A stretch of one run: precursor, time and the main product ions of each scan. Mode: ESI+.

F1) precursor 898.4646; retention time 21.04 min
STRONG [>30%]: [124.9375; 762.4982; 763.4993]
MEDIUM [10-30%]: [142.9487; 167.9803; 176.9924; 292.9266; 764.4986]
WEAK [<10%]: [90.9765; 226.9518]

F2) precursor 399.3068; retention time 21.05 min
STRONG [>30%]: [399.3094]
MEDIUM [10-30%]: [57.0682; 62.9796; 81.0185; 94.0279; 95.0351; 137.0789; 150.0888; 261.2390; 339.6726]

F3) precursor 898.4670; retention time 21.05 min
STRONG [>30%]: [762.4958; 763.4977]
MEDIUM [10-30%]: [90.9774; 124.9390; 158.9625; 167.9809]
WEAK [<10%]: [91.0551; 226.9503; 369.2241; 670.5017]

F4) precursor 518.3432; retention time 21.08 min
STRONG [>30%]: [518.3430]
MEDIUM [10-30%]: [59.0598; 71.0849; 85.0990; 99.0848; 115.0555; 133.0827]
WEAK [<10%]: [178.0235; 186.1267; 239.1614]

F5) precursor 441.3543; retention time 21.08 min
STRONG [>30%]: [441.3543]
WEAK [<10%]: [89.0593; 90.9767; 93.9202; 135.1024; 170.0853; 179.1445; 216.1744; 230.1592; 236.1267]

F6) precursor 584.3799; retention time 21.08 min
STRONG [>30%]: [584.3808]
MEDIUM [10-30%]: [90.0660; 160.1162; 177.1113; 189.1000; 226.9551; 582.5054; 582.5772]
WEAK [<10%]: [174.9362; 211.1415]

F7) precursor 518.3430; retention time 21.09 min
STRONG [>30%]: [518.3408]
MEDIUM [10-30%]: [101.0742]
WEAK [<10%]: [90.9756; 131.0488; 189.1044; 245.0385; 309.2825; 376.2255; 516.3193; 516.4368]

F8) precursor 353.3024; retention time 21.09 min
STRONG [>30%]: [353.3025]
MEDIUM [10-30%]: [61.0105; 81.0178; 90.9770; 194.1160]
WEAK [<10%]: [80.9474; 82.9442; 94.0265; 99.0611; 165.1130]

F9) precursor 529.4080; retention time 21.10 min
STRONG [>30%]: [529.4065]
WEAK [<10%]: [101.0716; 129.9908; 154.1228; 159.0970; 246.2221; 247.0566; 295.1512; 331.2305; 527.8425]

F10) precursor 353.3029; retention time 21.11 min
STRONG [>30%]: [81.0186; 353.3029]
MEDIUM [10-30%]: [61.0105; 194.1147]
WEAK [<10%]: [90.9771; 94.0266; 99.0616; 101.0414; 150.0893; 165.1141]

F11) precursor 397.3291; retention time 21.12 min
STRONG [>30%]: [397.3285]
WEAK [<10%]: [55.0554; 94.9784; 95.0723; 136.0714; 208.1268; 259.1213; 395.1746]

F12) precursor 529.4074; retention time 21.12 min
STRONG [>30%]: [529.4066]
WEAK [<10%]: [67.0530; 89.0574; 107.0858; 135.0802; 158.9678; 187.0856; 200.9569; 343.2220; 487.3888]

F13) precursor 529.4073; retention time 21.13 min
STRONG [>30%]: [529.4061]
MEDIUM [10-30%]: [90.9753; 226.9482]
WEAK [<10%]: [101.0728; 128.9514; 134.0968; 197.9359; 258.9561; 274.1433; 275.1585]

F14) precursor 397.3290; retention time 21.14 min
STRONG [>30%]: [397.3273]
MEDIUM [10-30%]: [81.0195; 101.0701; 117.0560; 151.1239; 203.0304; 281.1361; 355.2652; 356.2676; 357.1995]

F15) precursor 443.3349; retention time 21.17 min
STRONG [>30%]: [443.3352]
MEDIUM [10-30%]: [101.0717]
WEAK [<10%]: [106.9529; 121.1006; 128.0612; 136.9867; 174.9367; 413.3072; 428.3257; 441.3617]

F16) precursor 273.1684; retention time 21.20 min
STRONG [>30%]: [273.1676]
MEDIUM [10-30%]: [175.0649]
WEAK [<10%]: [70.0623; 77.0385; 142.9386; 146.0613]

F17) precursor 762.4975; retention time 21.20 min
STRONG [>30%]: [184.0739; 762.4976]
MEDIUM [10-30%]: [124.9373; 167.9800; 226.9525]
WEAK [<10%]: [86.0972; 90.9772; 125.0006; 158.9623; 185.0770]

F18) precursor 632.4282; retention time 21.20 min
STRONG [>30%]: [226.9522; 632.4289]
MEDIUM [10-30%]: [90.9762; 156.9547; 630.5966]
WEAK [<10%]: [139.0750; 158.9642; 292.9285; 360.9181; 492.2843]

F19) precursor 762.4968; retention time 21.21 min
STRONG [>30%]: [124.9381; 184.0735; 762.4983]
MEDIUM [10-30%]: [90.9769]
WEAK [<10%]: [142.9479; 167.9789; 182.9780; 185.9922; 216.9228; 226.9532]

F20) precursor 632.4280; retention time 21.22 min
STRONG [>30%]: [90.9770; 632.4277]
MEDIUM [10-30%]: [156.9553; 226.9523; 630.5976]
WEAK [<10%]: [59.0488; 67.0146; 224.9422; 294.9364; 611.4117]

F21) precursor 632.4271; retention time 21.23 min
STRONG [>30%]: [632.4273]
MEDIUM [10-30%]: [90.9760; 226.9540]
WEAK [<10%]: [143.0882; 156.9566; 224.9417; 292.9304; 362.9262; 493.3879; 630.6002]

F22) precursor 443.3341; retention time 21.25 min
STRONG [>30%]: [443.3332]
MEDIUM [10-30%]: [61.9973; 82.0356; 101.0699; 204.1734; 219.0226; 288.1744]
WEAK [<10%]: [96.9208; 134.0966; 213.1117]

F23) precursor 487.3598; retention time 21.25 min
STRONG [>30%]: [487.3609]
MEDIUM [10-30%]: [80.9482; 81.0200; 90.9773; 158.9633; 226.9523; 282.9010; 485.3820]
WEAK [<10%]: [103.0236; 145.0826]

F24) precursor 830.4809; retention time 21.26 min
STRONG [>30%]: [124.9366; 762.4964]
MEDIUM [10-30%]: [167.9789; 763.4982; 764.5016]
WEAK [<10%]: [72.0808; 185.9885; 218.9203; 226.0198; 226.9491]

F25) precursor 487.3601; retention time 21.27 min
STRONG [>30%]: [487.3592]
MEDIUM [10-30%]: [70.0661; 156.9539; 194.1124; 216.9220; 224.9414]
WEAK [<10%]: [94.0311; 217.0396; 323.1652; 385.8338]

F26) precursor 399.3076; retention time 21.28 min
STRONG [>30%]: [81.0179; 399.3064]
MEDIUM [10-30%]: [62.9879; 94.0280; 109.0490; 273.0844; 274.1557; 309.1033]
WEAK [<10%]: [209.1134; 210.1122]

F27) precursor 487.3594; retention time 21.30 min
STRONG [>30%]: [487.3597]
MEDIUM [10-30%]: [80.9463; 81.0192; 90.9764; 156.9543; 194.1151; 216.9243; 226.9503]
WEAK [<10%]: [158.9624; 273.9351]

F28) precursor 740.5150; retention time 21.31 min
STRONG [>30%]: [164.0084; 740.5149]
MEDIUM [10-30%]: [57.0691; 120.9666; 577.5176; 599.5009; 697.4730]
WEAK [<10%]: [95.0850; 578.5214; 698.4774]

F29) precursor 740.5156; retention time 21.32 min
STRONG [>30%]: [164.0086; 740.5132]
MEDIUM [10-30%]: [120.9661; 599.4996; 697.4763]
WEAK [<10%]: [57.0689; 95.0855; 577.5168; 600.5045; 698.4788]

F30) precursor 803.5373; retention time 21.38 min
STRONG [>30%]: [413.2661; 414.2695]
MEDIUM [10-30%]: [90.9764; 301.1425]
WEAK [<10%]: [80.9479; 156.9532; 158.9627; 226.9513; 362.9241; 614.8462]

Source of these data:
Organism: Pseudomonas aeruginosa
Acquired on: timsTOF Pro
Study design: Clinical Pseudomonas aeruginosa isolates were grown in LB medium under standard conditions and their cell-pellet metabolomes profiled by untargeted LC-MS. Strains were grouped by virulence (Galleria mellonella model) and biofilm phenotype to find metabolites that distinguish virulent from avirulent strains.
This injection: material: bacterial cell pellet; medium: LB medium; method: reversed-phase C18 LC-MS, ESI positive, timsTOF Pro; extract: methanol; time: grown to OD600 about 2; strain: isolate CH2706
Study: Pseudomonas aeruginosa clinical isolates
